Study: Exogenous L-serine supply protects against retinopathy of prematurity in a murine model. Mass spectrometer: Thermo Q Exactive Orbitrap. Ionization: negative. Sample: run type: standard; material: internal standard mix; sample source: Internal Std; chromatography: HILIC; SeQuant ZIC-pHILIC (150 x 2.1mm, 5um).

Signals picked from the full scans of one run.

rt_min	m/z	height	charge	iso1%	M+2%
7.34	99.0551	1.0e4	-	-	-
7.34	175.0976	9.1e3	-	-	-
7.34	231.0876	7.3e3	-	-	-
7.34	296.1256	7.2e3	-	-	-
7.34	167.0350	6.4e3	-	-	-
7.36	156.0739	3.8e4	-	-	-
7.36	214.0904	2.0e4	-	-	-
7.36	347.0597	1.1e4	-	-	-
7.36	148.0866	7.0e3	-	-	-
7.38	174.1392	1.0e4	-	-	-
7.38	284.1257	8.0e3	-	-	-
7.38	309.1521	6.2e3	-	-	-
7.43	353.8658	7.1e3	-	-	-
7.43	353.2147	6.4e3	-	-	-
7.43	156.9393	6.1e3	-	-	-
7.45	94.9623	3.5e4	-	-	-
7.45	337.1835	6.9e3	-	-	-
7.49	172.9153	1.2e4	-	-	-
7.49	278.1148	9.3e3	-	-	-
7.49	170.0809	6.7e3	-	-	-
7.52	272.8822	9.9e3	-	-	-
7.52	154.9808	8.0e3	-	-	-
7.52	177.0211	7.9e3	-	-	-
7.54	78.3648	1.0e4	-	-	-
7.58	94.9626	3.7e4	-	-	-
7.58	107.0554	1.7e4	-	-	-
7.58	118.9921	1.3e4	-	-	-
7.58	119.0397	9.8e3	-	-	-
7.58	341.2054	7.8e3	-	-	-
7.58	154.9111	7.6e3	-	-	-
7.58	358.8796	7.4e3	-	-	-
7.58	342.9968	6.4e3	-	-	-
7.61	156.9536	1.5e4	-	-	-
7.61	228.9308	7.0e3	-	-	-
7.61	164.0340	7.0e3	-	-	-
7.65	121.0281	1.5e4	-	-	-
7.65	114.0183	9.2e3	-	-	-
7.65	134.8648	6.2e3	-	-	-
7.67	301.9995	1.6e4	-	-	-
7.67	170.9955	1.2e4	-	-	-
7.70	133.0444	1.9e4	-	-	-
7.70	156.0297	1.6e4	-	-	-
7.70	212.0565	7.6e3	-	-	-
7.72	198.9791	1.5e4	-	-	-
7.72	385.9909	9.6e3	-	-	-
7.72	332.8831	8.1e3	-	-	-
7.72	141.0193	7.4e3	-	-	-
7.72	227.0927	7.1e3	-	-	-
7.72	145.0587	6.7e3	-	-	-
7.72	143.0700	6.4e3	-	-	-
7.72	115.9383	6.4e3	-	-	-
7.74	188.0930	1.7e4	-	-	-
7.74	201.1119	1.6e4	-	-	-
7.74	84.4595	8.8e3	-	-	-
7.74	134.0197	8.0e3	-	-	-
7.74	135.0380	6.8e3	-	-	-
7.74	239.0677	6.1e3	-	-	-
7.76	181.0717	8.3e3	-	-	-
7.76	168.0765	8.3e3	-	-	-
7.76	137.0536	7.7e3	-	-	-
7.76	154.9892	6.8e3	-	-	-
7.76	168.0805	6.7e3	-	-	-
7.79	78.3651	9.4e3	-	-	-
7.79	100.6549	6.6e3	-	-	-
7.79	173.0567	6.5e3	-	-	-
7.81	94.9958	3.7e4	-	-	-
7.81	106.0195	3.2e4	-	-	-
7.81	80.9156	3.2e4	-	-	-
7.81	78.9177	2.4e4	-	-	-
7.81	176.8160	9.5e3	-	-	-
7.81	154.9808	8.1e3	-	-	-
7.83	169.8482	2.6e4	-	-	-
7.83	167.8502	1.7e4	-	-	-
7.83	178.8140	1.0e4	-	-	-
7.86	216.9206	9.2e3	-	-	-
7.86	294.1100	6.3e3	-	-	-
7.86	190.0609	6.2e3	-	-	-
7.88	78.3645	7.5e3	-	-	-
7.88	228.9307	6.7e3	-	-	-
7.90	152.0009	1.2e4	-	-	-
7.93	139.0057	2.4e4	-	-	-
7.93	159.0081	1.4e4	-	-	-
7.93	347.0426	1.0e4	-	-	-
7.93	135.0438	8.7e3	-	-	-
7.93	335.9012	8.2e3	-	-	-
7.93	196.9354	7.8e3	-	-	-
7.93	353.2148	6.2e3	-	-	-
7.95	179.0337	2.9e4	-	-	-
7.95	121.0281	1.9e4	-	-	-
7.95	217.8347	1.4e4	-	-	-
7.95	101.0052	9.3e3	-	-	-
7.98	107.0553	1.7e4	-	-	-
7.98	186.0660	8.7e3	-	-	-
7.98	119.0430	7.9e3	-	-	-
7.98	148.0696	7.1e3	-	-	-
7.98	259.0939	6.4e3	-	-	-
8.00	67.0289	7.8e3	-	-	-
8.00	85.0395	7.1e3	-	-	-
8.00	249.0884	6.7e3	-	-	-
8.02	177.0957	1.3e4	-	-	-
